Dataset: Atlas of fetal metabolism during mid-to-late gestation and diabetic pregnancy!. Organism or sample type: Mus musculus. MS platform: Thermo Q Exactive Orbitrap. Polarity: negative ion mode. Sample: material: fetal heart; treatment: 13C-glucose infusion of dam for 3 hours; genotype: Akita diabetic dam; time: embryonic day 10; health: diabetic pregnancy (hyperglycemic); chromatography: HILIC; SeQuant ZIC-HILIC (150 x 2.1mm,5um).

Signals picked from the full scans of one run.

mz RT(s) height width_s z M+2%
231.0225 291 3.4e4 13 - -
166.0293 291 3.0e4 63 - -
112.9978 291 2.4e4 31 - -
213.0520 291 1.9e4 22 - -
178.0708 294 4.9e5 38 1 -
171.0285 294 1.8e5 34 - -
203.0661 294 9.2e4 31 - -
179.0200 294 4.3e4 16 - -
74.0233 294 3.9e4 56 - -
338.0469 294 2.6e4 31 - -
240.0869 294 2.4e4 41 - -
182.0558 294 2.3e4 12 - -
182.0195 294 2.2e4 53 - -
231.0865 294 2.0e4 31 - -
148.0602 294 1.7e4 37 - -
188.0345 294 1.6e4 22 - -
284.0146 297 3.2e5 15 - -
262.0327 297 1.0e5 19 - -
189.0392 297 6.6e4 25 - -
155.0336 297 6.4e4 47 - -
150.0381 297 5.8e4 28 - -
156.0036 297 5.7e4 19 - -
388.1177 297 4.8e4 53 - -
114.0182 297 3.2e4 59 - -
182.9739 297 3.2e4 35 - -
379.1113 297 2.9e4 15 - -
418.1279 297 2.4e4 41 - -
100.0389 297 1.9e4 100 - -
180.9883 297 1.5e4 47 - -
126.9036 300 3.5e5 28 - -
355.0540 300 3.1e5 19 - -
344.0742 300 1.7e5 15 - -
339.0589 300 1.2e5 19 - -
316.1158 300 6.1e4 19 - -
267.0728 300 5.4e4 38 - -
403.1114 300 5.2e4 15 - -
155.0448 300 4.5e4 40 - -
397.0655 300 4.3e4 22 - -
337.0794 300 3.3e4 28 - -
377.0359 300 2.7e4 44 - -
215.8367 300 2.6e4 15 - -
156.0289 300 2.6e4 34 - -
188.9044 300 1.4e4 12 - -
199.0077 303 2.5e5 15 1 -
80.9728 303 1.6e5 12 - -
337.0435 303 1.2e5 43 - -
130.0495 303 1.1e5 47 - -
516.1596 303 7.3e4 22 - -
346.0900 303 5.6e4 28 - -
352.0462 303 4.5e4 22 - -
727.2469 303 4.4e4 19 - -
399.2947 303 4.4e4 40 - -
183.0283 303 4.3e4 53 - -
371.0739 303 3.9e4 22 - -
393.0799 303 3.1e4 50 - -
130.0132 303 2.7e4 56 - -
340.0529 303 2.2e4 25 - -
389.0845 303 2.0e4 50 - -
94.9916 303 1.6e4 44 - -
124.9900 306 1.5e5 37 - -
326.9492 306 5.3e4 25 - -
517.1441 306 4.4e4 19 - -
162.0183 306 3.8e4 59 - -
404.1662 306 2.9e4 40 - -
738.1861 306 2.7e4 19 - -
199.1325 306 2.1e4 22 - -
199.0289 309 3.9e5 44 - -
198.9623 309 3.3e5 12 - -
199.1107 309 2.1e5 28 - -
716.2049 309 1.8e5 19 1 -
399.0596 309 1.3e5 40 - -
182.9349 309 1.1e5 28 - -
537.0874 309 9.7e4 31 1 -
182.9549 309 8.3e4 208 - -
182.8959 309 6.0e4 12 - -
399.1784 309 5.9e4 22 - -
293.1136 309 5.1e4 43 - -
136.0389 309 4.5e4 34 - -
203.0296 309 4.5e4 37 - -
434.1588 309 4.3e4 47 - -
938.2304 309 3.9e4 12 - -
170.0195 309 3.6e4 103 - -
927.2914 309 3.6e4 15 - -
398.9715 309 3.4e4 12 - -
250.1441 309 2.6e4 50 - -
168.0571 309 2.3e4 53 - -
167.0338 309 2.0e4 19 - -
151.0149 309 2.0e4 31 - -
244.1183 309 1.4e4 28 - -
80.9728 313 2.5e5 34 - -
325.0355 313 1.2e5 31 - -
477.0585 313 1.0e5 40 - -
182.9877 313 9.6e4 25 - -
459.0482 313 5.2e4 31 - -
236.9926 313 4.0e4 53 - -
503.0545 313 4.0e4 34 - -
184.9320 313 3.6e4 63 - -
370.0646 313 3.2e4 34 - -
107.0488 313 2.4e4 116 - -
138.5301 313 2.4e4 25 - -
100.0211 313 2.0e4 53 - -
412.1194 313 2.0e4 15 - -
540.0977 313 1.8e4 19 - -
400.1746 313 1.7e4 31 - -
182.0444 313 1.4e4 25 - -
407.0672 316 2.1e5 37 - -
199.0546 316 1.9e5 40 - -
199.0144 316 1.4e5 19 - -
199.0214 316 1.3e5 37 - -
259.1292 316 9.3e4 50 - -
182.9715 316 7.9e4 148 - -
633.1747 316 7.3e4 104 - -
99.7708 316 7.2e4 40 - -
199.0960 316 6.9e4 59 - -
399.1327 316 6.0e4 31 - -
637.0806 316 5.7e4 37 - -
607.1119 316 5.6e4 31 - -
425.0778 316 4.1e4 37 - -
399.0385 316 3.7e4 37 - -
199.2609 316 3.4e4 37 - -
193.1069 316 2.9e4 123 - -
121.0492 316 2.3e4 16 - -
339.0497 316 2.1e4 37 - -
156.1016 316 2.0e4 53 - -
610.1686 319 3.2e5 44 - -
599.1259 319 1.9e5 34 1 -
821.1527 319 1.3e5 34 1 -
422.0670 319 1.0e5 47 1 -
843.1345 319 8.5e4 37 - -
130.0212 319 7.2e4 47 - -
406.0711 319 5.1e4 34 - -
303.0105 319 4.5e4 53 - -
398.8741 319 4.4e4 37 - -
109.0045 319 3.8e4 37 - -
132.1015 319 3.6e4 31 - -
182.8978 319 3.5e4 47 - -
837.1211 319 3.3e4 31 - -
821.2564 319 3.1e4 25 - -
271.0640 319 2.7e4 37 - -
249.1488 319 2.7e4 166 - -
629.0940 319 2.7e4 25 - -
378.0699 319 2.6e4 37 - -
859.1054 319 2.5e4 31 - -
429.0925 319 2.5e4 47 - -
865.1158 319 2.0e4 28 - -
111.0074 319 1.9e4 101 - -
170.0811 319 1.8e4 59 - -
237.0758 319 1.7e4 38 - -
318.9310 319 1.7e4 22 - -
399.0541 322 1.9e5 40 - -
399.1704 322 1.4e5 40 - -
199.0580 322 1.1e5 25 - -
323.0198 322 9.1e4 37 - -
146.0808 322 8.1e4 31 - -
78.9571 322 7.9e4 44 - -
229.1070 322 7.5e4 56 - -
399.0465 322 6.6e4 40 - -
810.2140 322 6.0e4 37 1 -
242.0774 322 5.4e4 31 - -
399.1884 322 4.8e4 34 - -
198.9592 322 4.3e4 25 - -
278.0695 322 4.0e4 34 - -
182.9483 322 3.5e4 126 - -
237.1335 322 2.5e4 120 - -
172.9903 322 2.4e4 28 - -
198.8136 322 2.2e4 41 - -
86.0233 322 2.0e4 97 - -
296.2590 322 1.6e4 25 - -
199.0662 325 4.7e5 41 1 -
199.0458 325 3.6e5 44 - -
163.0599 325 2.7e5 31 - -
199.0176 325 1.8e5 37 - -
383.0457 325 1.2e5 28 - -
199.0508 325 1.2e5 47 - -
298.9622 325 1.2e5 50 - -
225.0331 325 7.6e4 50 - -
204.0292 325 5.0e4 81 - -
399.0227 325 4.9e4 31 - -
408.0714 325 4.9e4 31 - -
399.1243 325 4.0e4 40 - -
182.9970 325 3.1e4 101 - -
182.9446 325 3.1e4 101 - -
798.1879 325 2.7e4 31 - -
237.0434 325 2.4e4 25 - -
461.1169 325 2.1e4 40 - -
240.1422 325 2.0e4 25 - -
224.0819 325 2.0e4 98 - -
122.9743 328 1.7e5 62 - -
324.0513 328 6.5e4 28 - -
330.9989 328 5.0e4 229 - -
354.0699 328 3.9e4 47 - -
254.5711 328 3.7e4 53 - -
680.1839 328 3.4e4 15 - -
279.0979 328 2.6e4 47 - -
191.0472 328 2.6e4 37 - -
497.0585 328 2.3e4 25 - -
338.0311 328 2.2e4 15 - -
844.1372 328 2.0e4 31 - -
166.0648 328 1.9e4 76 - -
659.0627 328 1.7e4 22 - -
